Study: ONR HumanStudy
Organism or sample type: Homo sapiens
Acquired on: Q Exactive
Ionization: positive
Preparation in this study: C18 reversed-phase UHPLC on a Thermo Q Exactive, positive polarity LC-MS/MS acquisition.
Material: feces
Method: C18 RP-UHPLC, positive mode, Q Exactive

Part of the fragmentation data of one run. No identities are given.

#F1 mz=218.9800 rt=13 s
m/z 84.081, intensità 2
m/z 84.960, intensità 5
m/z 130.088, intensità 1
m/z 134.999, intensità 2
m/z 162.994, intensità 3
m/z 172.978, intensità 2
m/z 182.965, intensità 1
m/z 190.989, intensità 16
m/z 191.990, intensità 5
m/z 192.990, intensità 2
m/z 200.973, intensità 11
m/z 201.974, intensità 4
m/z 202.971, intensità 2
m/z 218.983, intensità 100

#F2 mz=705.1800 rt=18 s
m/z 85.029, intensità 6
m/z 97.029, intensità 2
m/z 127.040, intensità 6
m/z 145.051, intensità 3
m/z 185.042, intensità 15
m/z 203.053, intensità 27
m/z 245.054, intensità 7
m/z 305.072, intensità 2
m/z 365.062, intensità 5
m/z 365.105, intensità 100
m/z 381.086, intensità 2
m/z 543.142, intensità 9

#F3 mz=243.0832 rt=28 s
m/z 70.065, intensità 75
m/z 84.081, intensità 71
m/z 87.044, intensità 37
m/z 100.076, intensità 50
m/z 116.071, intensità 47
m/z 120.968, intensità 49
m/z 128.107, intensità 39
m/z 143.036, intensità 51
m/z 154.052, intensità 52
m/z 180.065, intensità 34
m/z 181.049, intensità 34
m/z 198.079, intensità 35
m/z 210.088, intensità 43
m/z 243.083, intensità 100

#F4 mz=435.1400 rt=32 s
m/z 70.066, intensità 4
m/z 84.081, intensità 9
m/z 123.044, intensità 25
m/z 139.039, intensità 14
m/z 147.046, intensità 9
m/z 151.039, intensità 69
m/z 152.044, intensità 9
m/z 163.041, intensità 10
m/z 165.055, intensità 13
m/z 181.050, intensità 14
m/z 285.080, intensità 8
m/z 303.085, intensità 100
m/z 304.089, intensità 20
m/z 373.153, intensità 8

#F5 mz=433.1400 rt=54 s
m/z 97.029, intensità 2
m/z 123.045, intensità 2
m/z 139.040, intensità 2
m/z 147.045, intensità 2
m/z 151.041, intensità 9
m/z 181.049, intensità 100
m/z 182.056, intensità 10
m/z 303.085, intensità 15

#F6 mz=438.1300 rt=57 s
m/z 95.050, intensità 4
m/z 123.044, intensità 65
m/z 127.040, intensità 16
m/z 139.039, intensità 40
m/z 149.062, intensità 4
m/z 151.040, intensità 17
m/z 155.035, intensità 4
m/z 159.045, intensità 4
m/z 163.041, intensità 14
m/z 177.057, intensità 4
m/z 187.040, intensità 4
m/z 271.063, intensità 6
m/z 289.070, intensità 100
m/z 290.074, intensità 23

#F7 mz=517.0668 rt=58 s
m/z 237.958, intensità 5
m/z 252.983, intensità 4
m/z 264.978, intensità 11
m/z 265.987, intensità 14
m/z 277.991, intensità 6
m/z 314.999, intensità 6
m/z 316.000, intensità 7
m/z 325.005, intensità 7
m/z 334.018, intensità 6
m/z 343.997, intensità 100
m/z 345.001, intensità 27
m/z 362.007, intensità 12
m/z 363.020, intensità 5
m/z 476.040, intensità 11

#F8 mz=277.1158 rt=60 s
m/z 144.082, intensità 13
m/z 183.915, intensità 15
m/z 186.091, intensità 48
m/z 188.073, intensità 20
m/z 201.926, intensità 13
m/z 204.047, intensità 16
m/z 213.922, intensità 100
m/z 230.080, intensità 15
m/z 231.933, intensità 22
m/z 236.942, intensità 19
m/z 245.095, intensità 10
m/z 254.910, intensità 23
m/z 272.920, intensità 15
m/z 277.118, intensità 24

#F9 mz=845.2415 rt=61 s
m/z 123.044, intensità 49
m/z 124.049, intensità 3
m/z 139.039, intensità 100
m/z 140.044, intensità 12
m/z 147.046, intensità 8
m/z 151.040, intensità 2
m/z 165.055, intensità 22
m/z 291.085, intensità 86
m/z 292.094, intensità 12
m/z 749.218, intensità 2

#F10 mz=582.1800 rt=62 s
m/z 123.045, intensità 12
m/z 127.040, intensità 3
m/z 139.041, intensità 17
m/z 151.039, intensità 20
m/z 163.041, intensità 4
m/z 303.053, intensità 7
m/z 303.085, intensità 100
m/z 304.088, intensità 24
m/z 305.095, intensità 3
m/z 309.049, intensità 2
m/z 352.656, intensità 2

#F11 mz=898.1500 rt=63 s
m/z 85.056, intensità 3
m/z 123.045, intensità 9
m/z 140.021, intensità 4
m/z 264.981, intensità 6
m/z 325.004, intensità 17
m/z 343.997, intensità 100
m/z 345.008, intensità 27
m/z 346.011, intensità 5
m/z 362.013, intensità 7
m/z 476.045, intensità 9
m/z 674.601, intensità 5
m/z 808.146, intensità 5
m/z 891.157, intensità 6

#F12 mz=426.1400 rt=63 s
m/z 123.044, intensità 48
m/z 124.047, intensità 22
m/z 125.050, intensità 10
m/z 139.039, intensità 100
m/z 140.042, intensità 52
m/z 141.044, intensità 30
m/z 147.046, intensità 14
m/z 165.054, intensità 16
m/z 166.058, intensità 11
m/z 167.060, intensità 8
m/z 265.109, intensità 6
m/z 291.086, intensità 11
m/z 292.089, intensità 17
m/z 293.091, intensità 28

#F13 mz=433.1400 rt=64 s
m/z 123.045, intensità 2
m/z 139.041, intensità 7
m/z 151.041, intensità 6
m/z 181.049, intensità 100
m/z 182.053, intensità 12
m/z 303.085, intensità 8
m/z 433.145, intensità 14

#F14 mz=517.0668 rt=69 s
m/z 237.955, intensità 5
m/z 252.978, intensità 5
m/z 264.979, intensità 9
m/z 265.986, intensità 11
m/z 277.986, intensità 6
m/z 314.994, intensità 8
m/z 316.001, intensità 7
m/z 325.005, intensità 6
m/z 334.013, intensità 6
m/z 343.997, intensità 100
m/z 345.001, intensità 26
m/z 362.007, intensità 13
m/z 363.013, intensità 6
m/z 476.042, intensità 8

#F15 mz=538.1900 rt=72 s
m/z 123.044, intensità 7
m/z 139.039, intensità 7
m/z 147.046, intensità 3
m/z 151.039, intensità 24
m/z 163.041, intensità 3
m/z 181.052, intensità 3
m/z 193.053, intensità 3
m/z 285.079, intensità 3
m/z 303.036, intensità 3
m/z 303.085, intensità 100
m/z 304.089, intensità 21

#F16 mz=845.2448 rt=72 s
m/z 123.044, intensità 45
m/z 124.049, intensità 2
m/z 139.039, intensità 100
m/z 140.042, intensità 8
m/z 147.044, intensità 9
m/z 151.041, intensità 4
m/z 163.040, intensità 3
m/z 165.055, intensità 26
m/z 207.068, intensità 4
m/z 291.056, intensità 3
m/z 291.085, intensità 72
m/z 292.089, intensità 15

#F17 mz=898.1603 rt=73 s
m/z 123.045, intensità 10
m/z 252.981, intensità 4
m/z 264.983, intensità 10
m/z 265.990, intensità 8
m/z 277.989, intensità 6
m/z 325.001, intensità 11
m/z 343.959, intensità 5
m/z 343.997, intensità 100
m/z 345.002, intensità 23
m/z 362.014, intensità 9
m/z 363.018, intensità 6
m/z 386.014, intensità 7
m/z 405.032, intensità 3
m/z 476.050, intensità 9

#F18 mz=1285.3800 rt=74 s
m/z 123.044, intensità 28
m/z 139.039, intensità 64
m/z 140.044, intensità 4
m/z 147.046, intensità 5
m/z 165.055, intensità 17
m/z 291.056, intensità 4
m/z 291.085, intensità 100
m/z 292.089, intensità 19
m/z 293.095, intensità 2
m/z 423.127, intensità 7

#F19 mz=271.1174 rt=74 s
m/z 73.029, intensità 13
m/z 98.975, intensità 10
m/z 123.044, intensità 21
m/z 128.986, intensità 15
m/z 139.039, intensità 100
m/z 146.996, intensità 16
m/z 170.996, intensità 10
m/z 174.026, intensità 13
m/z 183.031, intensità 23
m/z 189.007, intensità 14
m/z 192.036, intensità 10
m/z 227.022, intensità 21
m/z 263.022, intensità 9
m/z 271.118, intensità 77

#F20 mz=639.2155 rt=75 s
m/z 123.045, intensità 3
m/z 139.039, intensità 7
m/z 144.081, intensità 100
m/z 145.084, intensità 11
m/z 171.093, intensità 3
m/z 173.110, intensità 2
m/z 217.097, intensità 71
m/z 218.100, intensità 10
m/z 291.086, intensità 5

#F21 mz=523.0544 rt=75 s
m/z 123.044, intensità 55
m/z 139.039, intensità 60
m/z 151.039, intensità 20
m/z 165.057, intensità 15
m/z 186.971, intensità 11
m/z 210.971, intensità 12
m/z 252.978, intensità 31
m/z 264.978, intensità 30
m/z 291.086, intensità 19
m/z 303.085, intensità 100
m/z 317.016, intensità 11
m/z 325.000, intensità 24
m/z 345.005, intensità 48
m/z 363.021, intensità 15

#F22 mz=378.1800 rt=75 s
m/z 85.029, intensità 5
m/z 93.070, intensità 3
m/z 121.065, intensità 5
m/z 123.045, intensità 4
m/z 127.040, intensità 4
m/z 139.041, intensità 3
m/z 181.050, intensità 16
m/z 181.086, intensità 100
m/z 182.089, intensità 12
m/z 199.097, intensità 56
m/z 200.103, intensità 7

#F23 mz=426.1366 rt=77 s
m/z 123.044, intensità 55
m/z 124.047, intensità 24
m/z 125.051, intensità 11
m/z 139.039, intensità 100
m/z 140.042, intensità 53
m/z 141.044, intensità 32
m/z 147.044, intensità 14
m/z 148.047, intensità 8
m/z 165.055, intensità 18
m/z 166.058, intensità 13
m/z 167.060, intensità 9
m/z 291.085, intensità 11
m/z 292.089, intensità 14
m/z 293.091, intensità 32

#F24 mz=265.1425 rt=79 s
m/z 95.049, intensità 50
m/z 119.086, intensità 67
m/z 135.080, intensità 100
m/z 147.080, intensità 53
m/z 159.080, intensità 52
m/z 159.117, intensità 50
m/z 161.096, intensità 65
m/z 165.091, intensità 53
m/z 175.075, intensità 97
m/z 175.112, intensità 59
m/z 187.112, intensità 78
m/z 201.127, intensità 55
m/z 203.107, intensità 77
m/z 247.132, intensità 75

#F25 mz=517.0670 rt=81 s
m/z 230.042, intensità 15
m/z 237.959, intensità 6
m/z 264.982, intensità 8
m/z 265.991, intensità 13
m/z 277.989, intensità 5
m/z 315.000, intensità 8
m/z 316.007, intensità 6
m/z 325.004, intensità 5
m/z 334.018, intensità 8
m/z 343.959, intensità 5
m/z 343.997, intensità 100
m/z 345.002, intensità 26
m/z 362.008, intensità 15
m/z 476.051, intensità 8

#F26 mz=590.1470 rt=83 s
m/z 123.045, intensità 4
m/z 139.039, intensità 25
m/z 230.045, intensità 14
m/z 283.063, intensità 3
m/z 287.056, intensità 3
m/z 383.094, intensità 100
m/z 384.097, intensità 19
m/z 385.114, intensità 5
m/z 529.185, intensità 2

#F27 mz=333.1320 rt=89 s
m/z 70.066, intensità 4
m/z 84.081, intensità 7
m/z 130.087, intensità 3
m/z 137.060, intensità 90
m/z 138.063, intensità 10
m/z 139.041, intensità 4
m/z 145.087, intensità 3
m/z 167.070, intensità 100
m/z 168.074, intensità 12
m/z 273.149, intensità 4
m/z 283.098, intensità 2
m/z 288.103, intensità 5

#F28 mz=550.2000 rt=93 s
m/z 85.029, intensità 5
m/z 97.029, intensità 7
m/z 123.046, intensità 6
m/z 137.061, intensità 4
m/z 139.040, intensità 6
m/z 151.041, intensità 23
m/z 165.056, intensità 6
m/z 167.072, intensità 4
m/z 181.052, intensità 5
m/z 185.082, intensità 3
m/z 203.053, intensità 4
m/z 303.085, intensità 100
m/z 304.092, intensità 6
m/z 434.787, intensità 4

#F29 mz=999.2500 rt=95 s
m/z 123.044, intensità 47
m/z 127.039, intensità 49
m/z 135.044, intensità 65
m/z 139.039, intensità 100
m/z 151.039, intensità 47
m/z 163.039, intensità 56
m/z 245.048, intensità 20
m/z 247.060, intensità 55
m/z 259.064, intensità 23
m/z 271.063, intensità 24
m/z 275.057, intensità 20
m/z 289.069, intensità 49
m/z 291.086, intensità 33
m/z 409.098, intensità 19

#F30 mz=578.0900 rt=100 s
m/z 123.044, intensità 34
m/z 127.039, intensità 50
m/z 139.039, intensità 34
m/z 163.039, intensità 30
m/z 184.073, intensità 32
m/z 185.081, intensità 35
m/z 234.990, intensità 26
m/z 256.003, intensità 31
m/z 257.010, intensità 21
m/z 298.012, intensità 63
m/z 311.019, intensità 30
m/z 400.045, intensità 100
m/z 401.049, intensità 32
m/z 442.055, intensità 29

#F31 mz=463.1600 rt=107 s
m/z 70.066, intensità 4
m/z 84.082, intensità 10
m/z 85.029, intensità 5
m/z 97.029, intensità 4
m/z 116.072, intensità 8
m/z 127.041, intensità 9
m/z 145.051, intensità 4
m/z 151.040, intensità 4
m/z 169.049, intensità 30
m/z 181.051, intensità 4
m/z 205.047, intensità 100
m/z 206.055, intensità 10
m/z 266.077, intensità 16
m/z 463.157, intensità 93

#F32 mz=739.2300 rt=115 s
m/z 151.041, intensità 3
m/z 203.035, intensità 5
m/z 205.047, intensità 15
m/z 234.053, intensità 4
m/z 264.064, intensità 4
m/z 266.079, intensità 4
m/z 301.072, intensità 20
m/z 302.081, intensità 4
m/z 303.049, intensità 5
m/z 431.132, intensità 10
m/z 455.107, intensità 4
m/z 461.080, intensità 3
m/z 461.142, intensità 100
m/z 462.145, intensità 23

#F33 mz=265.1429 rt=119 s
m/z 95.049, intensità 16
m/z 105.070, intensità 14
m/z 111.044, intensità 34
m/z 119.086, intensità 14
m/z 145.101, intensità 16
m/z 147.080, intensità 23
m/z 159.080, intensità 23
m/z 159.117, intensità 18
m/z 175.075, intensità 32
m/z 187.112, intensità 16
m/z 189.091, intensità 16
m/z 193.086, intensità 46
m/z 249.112, intensità 41
m/z 265.147, intensità 100

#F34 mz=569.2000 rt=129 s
m/z 137.062, intensità 2
m/z 167.071, intensità 5
m/z 175.037, intensità 8
m/z 181.049, intensità 14
m/z 189.091, intensità 9
m/z 201.094, intensità 3
m/z 209.084, intensità 2
m/z 219.072, intensità 4
m/z 219.102, intensità 100
m/z 220.105, intensità 8
m/z 569.199, intensità 11

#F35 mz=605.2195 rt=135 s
m/z 84.081, intensità 2
m/z 167.073, intensità 2
m/z 179.071, intensità 1
m/z 181.052, intensità 1
m/z 189.052, intensità 14
m/z 190.063, intensità 1
m/z 219.103, intensità 1
m/z 249.116, intensità 2
m/z 397.125, intensità 3
m/z 429.157, intensità 1
m/z 444.184, intensità 2
m/z 445.184, intensità 11
m/z 590.210, intensità 1
m/z 605.220, intensità 100

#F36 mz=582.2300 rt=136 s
m/z 167.070, intensità 24
m/z 173.060, intensità 11
m/z 175.037, intensità 10
m/z 181.049, intensità 15
m/z 183.065, intensità 18
m/z 205.086, intensità 13
m/z 217.089, intensità 22
m/z 219.102, intensità 14
m/z 249.112, intensità 100
m/z 369.133, intensità 14
m/z 371.148, intensità 32
m/z 372.151, intensità 9
m/z 401.160, intensità 28
m/z 402.164, intensità 16

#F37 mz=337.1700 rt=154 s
m/z 124.076, intensità 10
m/z 136.076, intensità 10
m/z 164.070, intensità 100
m/z 165.074, intensità 12
m/z 167.070, intensità 3
m/z 182.081, intensità 90
m/z 183.085, intensità 11
m/z 231.078, intensità 2
m/z 240.082, intensità 14
m/z 267.087, intensità 4
m/z 288.093, intensità 3
m/z 297.098, intensità 6

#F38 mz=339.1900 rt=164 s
m/z 83.086, intensità 3
m/z 99.044, intensità 4
m/z 109.065, intensità 2
m/z 123.080, intensità 2
m/z 126.091, intensità 6
m/z 136.076, intensità 10
m/z 137.060, intensità 3
m/z 164.070, intensità 100
m/z 165.074, intensità 14
m/z 169.050, intensità 7
m/z 170.057, intensità 5
m/z 182.081, intensità 76
m/z 183.085, intensità 11
m/z 267.156, intensità 14

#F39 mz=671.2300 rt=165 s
m/z 137.061, intensità 6
m/z 151.039, intensità 14
m/z 161.061, intensità 2
m/z 163.078, intensità 4
m/z 181.050, intensità 16
m/z 205.047, intensità 100
m/z 206.050, intensità 8
m/z 218.058, intensità 4
m/z 293.102, intensità 4
m/z 415.141, intensità 2
m/z 429.161, intensità 4
m/z 671.229, intensità 15

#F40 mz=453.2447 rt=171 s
m/z 165.104, intensità 3
m/z 181.052, intensità 3
m/z 214.137, intensità 3
m/z 271.147, intensità 2
m/z 286.154, intensità 26
m/z 287.158, intensità 6
m/z 328.165, intensità 14
m/z 329.172, intensità 100
m/z 330.176, intensità 25
m/z 331.185, intensità 3

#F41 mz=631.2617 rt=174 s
m/z 89.060, intensità 5
m/z 121.065, intensità 5
m/z 133.086, intensità 3
m/z 140.047, intensità 3
m/z 155.070, intensità 6
m/z 181.049, intensità 100
m/z 182.053, intensità 9
m/z 199.060, intensità 6
m/z 199.115, intensità 3
m/z 217.122, intensità 9
m/z 235.133, intensità 11
m/z 253.143, intensità 10
m/z 325.091, intensità 3
m/z 343.102, intensità 5

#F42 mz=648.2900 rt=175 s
m/z 89.060, intensità 10
m/z 133.086, intensità 6
m/z 155.070, intensità 7
m/z 161.060, intensità 5
m/z 181.049, intensità 100
m/z 182.053, intensità 10
m/z 191.070, intensità 6
m/z 199.060, intensità 7
m/z 209.080, intensità 6
m/z 210.088, intensità 7
m/z 235.133, intensità 6
m/z 253.143, intensità 9
m/z 343.102, intensità 6
m/z 375.107, intensità 22

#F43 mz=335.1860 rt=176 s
m/z 95.049, intensità 2
m/z 99.044, intensità 4
m/z 109.101, intensità 3
m/z 221.078, intensità 11
m/z 229.133, intensità 10
m/z 243.112, intensità 4
m/z 257.128, intensità 100
m/z 258.131, intensità 21
m/z 259.144, intensità 5
m/z 285.122, intensità 28
m/z 286.125, intensità 5
m/z 303.133, intensità 49
m/z 304.136, intensità 13
m/z 335.182, intensità 84

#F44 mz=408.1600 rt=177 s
m/z 124.077, intensità 3
m/z 251.129, intensità 3
m/z 257.044, intensità 3
m/z 271.096, intensità 7
m/z 281.080, intensità 10
m/z 283.100, intensità 3
m/z 313.073, intensità 3
m/z 313.106, intensità 60
m/z 314.109, intensità 12
m/z 355.117, intensità 100
m/z 356.121, intensità 28
m/z 357.129, intensità 3
m/z 373.128, intensità 18
m/z 374.132, intensità 6

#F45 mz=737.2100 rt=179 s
m/z 81.034, intensità 3
m/z 131.086, intensità 2
m/z 137.061, intensità 2
m/z 151.041, intensità 2
m/z 167.072, intensità 4
m/z 181.051, intensità 2
m/z 230.058, intensità 5
m/z 232.074, intensità 2
m/z 311.086, intensità 7
m/z 333.024, intensità 6
m/z 333.062, intensità 100
m/z 334.065, intensità 15
m/z 427.135, intensità 37
m/z 428.140, intensità 8

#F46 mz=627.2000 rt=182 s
m/z 89.060, intensità 3
m/z 137.062, intensità 4
m/z 151.040, intensità 2
m/z 167.072, intensità 4
m/z 180.104, intensità 2
m/z 181.050, intensità 8
m/z 205.021, intensità 4
m/z 205.047, intensità 100
m/z 206.050, intensità 9
m/z 209.084, intensità 2
m/z 415.143, intensità 5
m/z 429.159, intensità 5
m/z 627.203, intensità 21

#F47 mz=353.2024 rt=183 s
m/z 83.085, intensità 2
m/z 93.070, intensità 2
m/z 99.044, intensità 5
m/z 109.065, intensità 3
m/z 123.042, intensità 2
m/z 123.081, intensità 2
m/z 125.096, intensità 3
m/z 126.091, intensità 4
m/z 130.065, intensità 3
m/z 136.076, intensità 9
m/z 164.070, intensità 100
m/z 165.074, intensità 12
m/z 182.081, intensità 80
m/z 183.085, intensità 11

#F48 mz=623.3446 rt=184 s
m/z 175.039, intensità 17
m/z 180.104, intensità 13
m/z 181.050, intensità 47
m/z 183.066, intensità 21
m/z 225.078, intensità 13
m/z 299.143, intensità 14
m/z 301.158, intensità 11
m/z 317.154, intensità 14
m/z 343.171, intensità 16
m/z 466.233, intensità 100
m/z 467.239, intensità 53
m/z 468.246, intensità 20
m/z 591.314, intensità 33
m/z 592.331, intensità 12

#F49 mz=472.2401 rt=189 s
m/z 99.045, intensità 2
m/z 124.076, intensità 6
m/z 168.065, intensità 5
m/z 180.102, intensità 100
m/z 181.105, intensità 11
m/z 303.169, intensità 24
m/z 304.172, intensità 5
m/z 347.159, intensità 28
m/z 348.163, intensità 6
m/z 472.241, intensità 3

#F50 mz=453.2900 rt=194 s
m/z 95.086, intensità 4
m/z 99.044, intensità 4
m/z 109.102, intensità 4
m/z 125.097, intensità 4
m/z 137.061, intensità 4
m/z 213.113, intensità 3
m/z 217.047, intensità 20
m/z 219.063, intensità 6
m/z 230.055, intensità 100
m/z 231.062, intensità 19
m/z 247.059, intensità 4
m/z 248.065, intensità 13
m/z 435.275, intensità 8
m/z 453.286, intensità 91

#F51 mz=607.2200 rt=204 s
m/z 124.076, intensità 12
m/z 180.102, intensità 88
m/z 181.105, intensità 10
m/z 301.153, intensità 21
m/z 302.101, intensità 11
m/z 303.169, intensità 38
m/z 315.132, intensità 12
m/z 317.149, intensità 100
m/z 318.152, intensità 22
m/z 330.096, intensità 55
m/z 331.101, intensità 12
m/z 357.180, intensità 11
m/z 358.188, intensità 29
m/z 482.153, intensità 13

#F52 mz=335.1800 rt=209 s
m/z 81.071, intensità 58
m/z 85.065, intensità 76
m/z 95.086, intensità 82
m/z 97.066, intensità 86
m/z 99.045, intensità 82
m/z 107.086, intensità 76
m/z 109.066, intensità 77
m/z 123.082, intensità 67
m/z 125.096, intensità 100
m/z 135.082, intensità 67
m/z 139.041, intensità 58
m/z 185.047, intensità 85
m/z 199.063, intensità 65
m/z 209.120, intensità 61

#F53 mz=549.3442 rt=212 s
m/z 227.154, intensità 3
m/z 285.158, intensità 2
m/z 299.174, intensità 40
m/z 300.181, intensità 100
m/z 301.186, intensità 24
m/z 424.259, intensità 9
m/z 425.266, intensità 12
m/z 426.271, intensità 5
m/z 549.344, intensità 31

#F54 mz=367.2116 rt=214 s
m/z 81.070, intensità 10
m/z 93.070, intensità 9
m/z 95.085, intensità 9
m/z 97.065, intensità 8
m/z 99.045, intensità 12
m/z 107.086, intensità 9
m/z 109.102, intensità 7
m/z 121.101, intensità 7
m/z 123.043, intensità 10
m/z 123.081, intensità 8
m/z 125.098, intensità 7
m/z 151.113, intensità 7
m/z 277.215, intensità 8
m/z 367.215, intensità 100

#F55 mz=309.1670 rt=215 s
m/z 85.065, intensità 9
m/z 93.070, intensità 11
m/z 95.085, intensità 9
m/z 99.044, intensità 12
m/z 99.080, intensità 10
m/z 107.085, intensità 10
m/z 119.085, intensità 7
m/z 121.101, intensità 8
m/z 123.080, intensità 12
m/z 125.096, intensità 12
m/z 147.117, intensità 8
m/z 163.111, intensità 7
m/z 291.199, intensità 13
m/z 309.171, intensità 100

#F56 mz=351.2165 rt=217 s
m/z 93.070, intensità 18
m/z 95.085, intensità 16
m/z 99.044, intensità 38
m/z 101.060, intensità 15
m/z 107.085, intensità 19
m/z 123.081, intensità 16
m/z 125.096, intensità 30
m/z 147.117, intensità 16
m/z 149.098, intensità 17
m/z 183.102, intensità 23
m/z 209.117, intensità 36
m/z 293.174, intensità 20
m/z 333.205, intensità 21
m/z 351.220, intensità 100

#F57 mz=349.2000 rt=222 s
m/z 81.070, intensità 9
m/z 93.070, intensità 8
m/z 95.085, intensità 9
m/z 99.044, intensità 10
m/z 99.080, intensità 8
m/z 107.085, intensità 8
m/z 109.101, intensità 8
m/z 123.080, intensità 8
m/z 125.096, intensità 11
m/z 133.101, intensità 7
m/z 175.073, intensità 12
m/z 195.138, intensità 13
m/z 277.216, intensità 8
m/z 349.198, intensità 100

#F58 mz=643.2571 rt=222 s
m/z 107.050, intensità 4
m/z 131.051, intensità 3
m/z 140.048, intensità 2
m/z 155.070, intensità 4
m/z 167.070, intensità 16
m/z 173.062, intensità 3
m/z 180.104, intensità 3
m/z 181.049, intensità 100
m/z 182.053, intensità 11
m/z 191.070, intensità 20
m/z 199.062, intensità 2
m/z 225.079, intensità 3
m/z 233.084, intensità 3
m/z 417.160, intensità 4

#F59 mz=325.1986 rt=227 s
m/z 59.050, intensità 26
m/z 71.049, intensità 35
m/z 81.070, intensità 38
m/z 93.070, intensità 31
m/z 95.085, intensità 42
m/z 99.044, intensità 100
m/z 99.081, intensità 29
m/z 107.086, intensità 37
m/z 121.102, intensità 26
m/z 123.081, intensità 51
m/z 125.096, intensità 52
m/z 135.082, intensità 29
m/z 151.114, intensità 28
m/z 165.091, intensità 36

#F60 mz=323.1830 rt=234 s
m/z 81.070, intensità 19
m/z 95.050, intensità 19
m/z 95.086, intensità 21
m/z 99.045, intensità 23
m/z 99.081, intensità 19
m/z 107.086, intensità 27
m/z 125.098, intensità 22
m/z 135.082, intensità 23
m/z 149.098, intensità 20
m/z 153.092, intensità 20
m/z 170.095, intensità 21
m/z 287.169, intensità 20
m/z 289.184, intensità 20
m/z 323.188, intensità 100
